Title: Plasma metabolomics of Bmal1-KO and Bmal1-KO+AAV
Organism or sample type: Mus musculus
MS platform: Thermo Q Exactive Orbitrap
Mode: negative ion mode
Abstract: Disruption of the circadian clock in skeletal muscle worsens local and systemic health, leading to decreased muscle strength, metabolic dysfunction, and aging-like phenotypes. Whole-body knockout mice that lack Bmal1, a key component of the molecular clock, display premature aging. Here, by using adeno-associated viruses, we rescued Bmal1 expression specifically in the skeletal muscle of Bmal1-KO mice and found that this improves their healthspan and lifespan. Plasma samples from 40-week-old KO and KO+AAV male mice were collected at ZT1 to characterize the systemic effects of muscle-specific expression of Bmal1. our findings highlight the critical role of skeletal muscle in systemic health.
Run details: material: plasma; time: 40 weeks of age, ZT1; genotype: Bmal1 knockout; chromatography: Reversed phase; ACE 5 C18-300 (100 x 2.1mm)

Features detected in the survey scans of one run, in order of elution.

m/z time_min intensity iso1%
142.066 11.60 7.5e5 13
211.135 11.60 3.5e5 -
348.085 11.60 1.1e5 -
339.111 11.60 1.0e5 -
363.091 11.60 9.8e4 -
447.134 11.61 3.3e5 23
250.144 11.61 1.6e5 -
360.111 11.61 8.9e4 -
439.110 11.61 1.9e5 23
213.150 11.61 1.7e5 -
658.235 11.61 8.9e4 -
400.099 11.62 5.2e5 18
473.326 11.62 1.2e5 40
376.137 11.62 1.2e5 15
468.086 11.62 1.1e5 -
387.286 11.63 1.3e5 22
265.142 11.64 1.9e5 19
141.050 11.64 1.1e5 -
259.191 11.65 9.1e4 17
249.113 11.66 1.9e5 16
158.978 11.66 4.3e5 -
221.118 11.67 5.3e5 14
183.102 11.67 1.4e5 -
289.105 11.68 3.1e5 18
357.093 11.68 1.1e5 17
179.071 11.70 7.1e5 8
247.059 11.70 2.3e5 13
185.118 11.72 1.5e5 11
269.137 11.72 1.1e5 13
180.973 11.74 3.8e5 -
113.989 11.76 1.2e5 -
193.035 11.76 1.1e5 8
180.103 11.77 1.8e5 10
319.116 11.77 2.8e5 19
251.092 11.78 6.2e5 17
251.129 11.78 5.1e5 15
207.102 11.78 5.0e5 14
255.160 11.78 1.8e5 16
461.158 11.79 1.4e5 27
229.181 11.79 1.2e5 16
323.015 11.79 1.9e5 15
299.053 11.79 8.8e4 19
397.069 11.80 3.8e5 27
272.017 11.80 3.3e5 14
265.108 11.80 2.6e5 16
397.220 11.80 8.5e4 -
253.144 11.80 4.2e5 17
309.171 11.81 3.1e5 18
516.273 11.81 9.0e4 31
298.184 11.81 2.3e5 -
177.165 11.81 9.6e4 14
285.207 11.81 9.6e4 19
146.961 11.82 9.0e4 -
223.134 11.83 9.8e4 17
201.149 11.83 4.5e5 -
199.134 11.83 8.7e4 14
604.325 11.86 4.4e5 33
240.160 11.86 1.2e5 15
628.325 11.87 2.2e5 32
233.028 11.88 2.8e5 15
241.144 11.90 1.0e5 15
252.160 11.91 3.6e5 14
215.165 11.91 1.1e5 14
193.087 11.92 3.6e5 11
263.092 11.92 1.5e5 16
92.007 11.93 8.5e4 -
187.134 11.94 4.2e5 11
253.144 11.94 3.8e5 16
311.186 11.94 2.3e5 19
376.225 11.94 1.9e5 22
242.943 11.95 1.6e5 -
311.223 11.99 5.2e5 21
249.077 12.00 2.5e5 16
215.051 12.00 9.4e4 18
384.935 12.00 1.0e5 -
377.200 12.00 9.5e4 23
239.165 12.04 1.8e5 15
305.082 12.04 1.5e5 22
248.960 12.05 3.6e5 -
316.947 12.05 2.0e5 -
452.923 12.07 8.4e4 -
401.294 12.08 1.3e5 26
411.322 12.09 2.6e5 24
333.132 12.09 2.9e5 18
265.144 12.10 6.4e5 15
279.157 12.12 2.2e5 14
201.149 12.14 3.2e5 13
255.160 12.15 1.3e5 15
281.137 12.17 2.9e5 16
251.129 12.18 1.9e5 15
431.171 12.19 1.0e5 24
524.278 12.20 2.0e5 33
313.238 12.21 1.6e5 21
199.134 12.23 1.5e5 14
177.092 12.24 2.1e5 14
295.118 12.24 1.2e5 16
361.163 12.24 2.9e5 20
241.181 12.24 2.3e5 14
395.243 12.24 1.1e5 25
236.142 12.24 2.6e5 -
236.105 12.24 1.0e5 13
273.207 12.24 1.0e5 14
267.160 12.26 9.4e4 18
385.223 12.28 1.3e5 24
269.176 12.29 1.0e5 19
239.165 12.30 2.9e5 15
309.170 12.30 5.3e5 18
237.149 12.30 4.0e5 14
347.111 12.31 3.4e5 17
401.119 12.31 1.2e5 18
333.132 12.31 6.4e5 18
377.158 12.31 9.6e4 -
350.122 12.32 2.0e5 16
553.278 12.32 1.2e5 39
243.196 12.32 3.3e5 15
300.200 12.32 8.8e4 31
207.139 12.33 3.9e5 15
500.278 12.35 9.6e4 27
241.181 12.35 9.2e4 10
381.225 12.38 2.4e5 21
215.165 12.41 4.2e5 14
536.299 12.45 1.2e5 31
239.165 12.45 1.0e5 17
595.288 12.45 7.5e5 30
265.108 12.46 1.5e5 16
687.276 12.49 1.5e5 37
309.170 12.50 1.0e5 20
241.181 12.50 1.4e5 12
431.184 12.51 2.2e5 24
391.285 12.52 7.2e5 27
459.273 12.52 9.8e4 27
437.291 12.52 2.9e5 30
265.144 12.53 4.4e5 16
512.299 12.53 2.7e5 27
333.132 12.53 2.6e5 18
643.288 12.53 9.6e4 35
378.241 12.53 7.5e5 21
474.262 12.54 2.8e5 25
313.238 12.56 7.1e5 20
498.262 12.59 1.2e5 29
271.191 12.59 7.9e5 17
293.174 12.60 1.2e5 17
277.108 12.61 2.0e5 17
663.276 12.61 1.6e5 32
309.170 12.63 1.3e5 20
215.165 12.63 1.8e5 15
687.276 12.64 4.4e5 33
437.240 12.65 2.2e5 27
488.238 12.65 2.0e5 27
464.276 12.65 8.9e4 27
643.288 12.65 3.8e5 34
241.181 12.65 1.1e5 -
785.473 12.66 1.2e5 46
227.165 12.67 1.1e5 -
586.314 12.68 3.0e5 32
542.249 12.69 1.0e5 33
524.278 12.70 3.7e5 32
476.275 12.70 8.5e4 -
191.108 12.70 7.8e5 14
580.286 12.70 1.8e5 29
498.262 12.72 3.8e5 30
500.278 12.72 2.7e5 30
307.116 12.73 1.6e5 16
195.139 12.73 9.7e4 16
102.956 12.73 2.5e5 -
104.954 12.73 9.3e4 -
621.304 12.77 1.0e5 32
606.301 12.77 8.9e4 30
630.302 12.78 2.4e5 34
326.064 12.78 8.9e4 15
283.152 12.79 1.3e5 14
311.186 12.79 2.4e5 20
654.302 12.81 1.6e5 32
450.262 12.82 3.2e5 23
267.196 12.82 1.5e5 18
269.212 12.83 8.6e4 17
556.325 12.84 5.9e5 29
550.315 12.84 1.0e5 34
257.212 12.84 8.7e4 18
524.278 12.85 2.6e5 29
307.152 12.86 3.1e5 16
500.278 12.86 1.7e5 33
522.262 12.87 1.1e5 28
544.268 12.88 3.6e5 29
361.163 12.88 4.3e5 20
568.267 12.89 1.3e5 35
315.254 12.90 3.9e5 19
213.149 12.90 1.6e5 16
536.299 12.90 1.2e5 30
363.182 12.90 1.2e5 -
313.078 12.92 3.7e5 26
501.301 12.92 9.9e4 31
621.304 12.93 2.7e5 29
528.286 12.93 1.7e5 28
113.024 12.93 1.0e5 -
606.302 12.94 6.8e5 30
571.288 12.94 1.8e5 27
674.289 12.94 1.2e5 33
131.071 12.94 1.1e5 -
610.314 12.95 2.8e5 37
